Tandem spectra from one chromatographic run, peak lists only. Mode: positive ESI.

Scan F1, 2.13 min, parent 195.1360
138.9766:999 156.9960:733 138.9939:504 140.9904:504 122.9748:428 137.1200:419 124.0942:400 129.0700:390 158.9521:371 140.9408:323 143.0160:124

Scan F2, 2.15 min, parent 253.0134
235.0004:999 198.9717:617 216.9817:457 218.9856:440 199.9726:417 236.0006:337 141.1391:297 173.9637:280 109.0874:257 165.9281:251 253.0106:251 192.0945:245 119.0902:234 172.9436:234

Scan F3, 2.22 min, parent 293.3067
152.0842:999 231.9937:577 238.9452:577 217.9340:515 142.1580:505 258.9561:505 185.9429:494 216.9859:494 228.9719:494 123.9501:484 251.9383:453 160.1663:443 171.9559:412 135.0535:402

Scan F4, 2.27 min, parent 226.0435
166.9907:999 146.9441:503 148.9997:455 153.9999:430 110.9602:398 170.9421:398 194.0027:390 197.9903:390 84.9197:366 138.9957:366 122.9915:349 175.0207:341 185.0166:341 114.9370:333

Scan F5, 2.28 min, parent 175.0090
156.9929:999 138.9800:418 175.0097:307 120.9767:299 105.0916:213 110.0312:198 134.0030:195 159.0058:180 105.0161:162 128.0866:162 145.9805:162 140.9857:155 134.9725:144 157.9999:137

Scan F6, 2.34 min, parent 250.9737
234.9998:999 136.0871:886 198.9726:792 216.9817:659 115.9979:500 134.9748:481 161.1353:462 208.1698:443 217.9957:405 150.1268:396 212.9723:368 213.0021:339 216.2155:330 194.9465:320

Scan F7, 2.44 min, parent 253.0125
234.9941:999 198.9696:812 230.9762:538 216.9834:461 175.9567:439 217.9881:439 93.9947:428 140.9881:428 179.9368:417 172.9701:406 196.9582:406 191.0284:395 232.9709:395 199.9731:384

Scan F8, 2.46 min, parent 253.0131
198.9714:999 234.9974:612 216.9893:457 180.1906:366 173.9663:352 201.9619:352 208.9661:345 157.0082:324 199.9599:260 145.1236:253 165.9589:253 235.9853:253 237.1609:246 115.9840:232

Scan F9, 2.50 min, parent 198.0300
156.9936:999 116.9568:378 140.0372:378 159.0007:373 175.0049:330 122.9704:281 138.9792:281 141.0519:270 120.9793:248 118.9860:189 157.9909:178 134.9679:162 152.9814:157 118.0434:151

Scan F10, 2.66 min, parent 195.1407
138.9795:999 156.9969:572 118.9447:417 175.0059:417 134.9679:378 177.0118:301 169.1097:291 135.1622:252 176.1786:58

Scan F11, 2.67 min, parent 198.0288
175.0074:999 156.9937:918 116.9538:901 139.9783:666 159.0106:503 121.0948:430 116.0815:406 120.9797:406 138.9790:390 150.9840:382 158.9897:357 184.1100:333 131.9785:309 140.9739:300

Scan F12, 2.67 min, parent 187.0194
116.9928:999 107.9863:445 118.9931:428 115.9936:411 159.0173:403 152.9897:386 157.9890:386 101.9727:378 117.0981:378 122.9814:378 128.9919:361 134.9679:353 72.9490:344 99.9766:344

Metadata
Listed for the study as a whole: Acropora, Porites
MS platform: maXis
Transect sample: D
Extract: 70% methanol
Method: maXis qTOF positive mode
Setting: Vostok island
Material: coral or algae tissue disc
Data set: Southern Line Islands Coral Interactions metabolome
